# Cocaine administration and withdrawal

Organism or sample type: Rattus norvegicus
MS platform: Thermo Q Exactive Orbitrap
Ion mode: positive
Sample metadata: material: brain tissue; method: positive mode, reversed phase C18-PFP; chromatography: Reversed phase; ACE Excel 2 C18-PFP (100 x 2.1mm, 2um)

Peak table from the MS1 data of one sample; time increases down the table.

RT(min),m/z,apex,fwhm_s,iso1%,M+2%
4.00,95.6,2.0e5,6,-,-
4.02,577.5,2.0e5,3,-,-
4.08,139.2,2.7e5,3,11,-
4.08,213.0,1.4e5,3,22,-
4.08,212.1,3.7e5,3,-,-
4.08,195.2,1.9e5,4,-,-
4.08,621.5,1.4e5,2,32,-
4.10,846.5,3.6e5,2,32,-
4.11,908.4,8.2e5,3,47,-
4.11,914.0,3.2e5,2,-,-
4.11,840.7,2.7e5,3,57,-
4.11,927.3,1.8e5,4,-,-
4.11,916.4,1.3e5,4,-,-
4.11,981.1,1.7e5,3,79,28
4.11,846.0,1.4e5,5,-,-
4.11,915.9,1.4e5,4,52,20
4.12,873.7,2.7e5,3,38,-
4.12,879.8,1.7e5,1,50,-
4.12,989.0,1.3e5,3,45,-
4.13,879.2,1.4e5,4,-,-
4.15,449.9,1.4e5,2,-,-
4.16,942.6,1.8e5,3,19,23
4.17,806.1,2.5e5,2,23,-
4.17,811.9,1.7e5,3,-,-
4.17,871.9,1.4e5,2,53,-
4.17,464.5,1.3e5,2,11,29
4.19,870.7,1.4e5,4,-,-
4.20,933.2,5.5e5,3,-,-
4.20,932.3,4.5e5,3,-,-
4.20,479.1,1.7e5,2,-,-
4.20,864.7,1.6e5,3,-,-
4.21,937.9,2.2e5,2,30,-
4.22,493.8,2.0e5,3,-,-
4.25,508.5,2.8e5,2,-,-
4.25,916.9,1.3e5,4,-,-
4.28,523.2,2.0e5,2,17,-
4.28,198.1,1.8e5,4,-,-
4.30,538.0,2.3e5,3,-,-
4.31,552.6,2.7e5,2,-,-
4.31,865.4,1.6e5,3,-,-
4.33,567.2,1.9e5,2,23,-
4.34,95.5,1.6e5,4,-,-
4.35,581.9,2.2e5,2,-,-
4.40,95.4,1.7e5,5,-,-
4.40,626.0,1.3e5,2,-,-
4.43,96.0,3.0e5,7,-,-
4.47,242.0,1.5e6,2,16,7
4.47,225.2,6.8e5,3,-,-
4.47,256.9,1.9e5,3,20,-
4.47,256.0,1.8e5,4,-,-
4.48,199.1,3.4e5,3,19,-
4.48,227.1,3.0e5,3,16,-
4.48,209.1,2.7e5,4,-,-
4.49,226.1,7.7e5,3,-,-
4.69,256.0,3.6e5,3,16,8
4.69,239.2,1.6e5,3,20,14
4.70,95.4,1.4e5,2,-,-
4.71,158.2,4.5e5,2,11,-
4.72,993.8,1.5e5,3,-,-
4.73,396.1,1.5e5,3,22,-
4.76,279.1,1.8e5,2,25,7
4.82,989.5,2.2e5,2,33,-
4.82,962.1,2.1e5,2,29,-
4.82,909.8,2.0e5,2,-,-
4.82,973.0,1.8e5,2,-,-
4.82,995.4,1.7e5,1,59,-
4.82,974.5,1.5e5,2,-,-
4.82,999.5,1.3e5,3,-,-
4.83,982.4,1.7e5,3,-,-
4.83,954.0,1.6e5,3,-,-
4.84,225.2,3.2e5,2,16,-
4.95,209.2,4.4e5,2,17,5
4.95,970.1,2.2e5,3,-,-
4.97,468.1,2.6e5,2,21,9
5.04,330.1,1.4e5,2,26,-
5.05,306.2,4.9e6,2,18,2
5.05,311.3,5.5e5,3,18,-
5.05,288.3,2.1e5,2,-,-
5.06,289.0,8.2e5,2,19,4
5.09,341.9,2.8e5,2,18,-
5.09,540.2,2.2e5,4,36,13
5.10,164.9,1.5e5,26,-,-
5.10,278.0,1.4e5,3,-,-
5.11,246.1,1.4e5,3,20,-
5.13,260.0,1.3e5,3,-,-
5.13,95.6,1.3e5,4,-,-
5.14,324.4,1.0e6,2,23,4
5.14,323.5,2.4e5,2,-,-
5.16,332.0,4.2e5,2,21,-
5.16,337.3,2.5e5,2,27,-
5.17,612.2,1.5e5,3,38,18
5.18,196.8,1.3e5,25,-,-
5.22,378.2,1.2e7,2,22,3
5.22,383.4,1.5e6,2,22,5
5.23,361.0,3.5e6,2,19,3
5.23,329.9,2.6e5,2,26,-
5.23,335.2,1.4e5,3,22,-
5.23,313.1,1.3e5,2,-,-
5.25,279.1,3.0e5,3,20,-
5.25,334.1,2.1e5,2,-,-
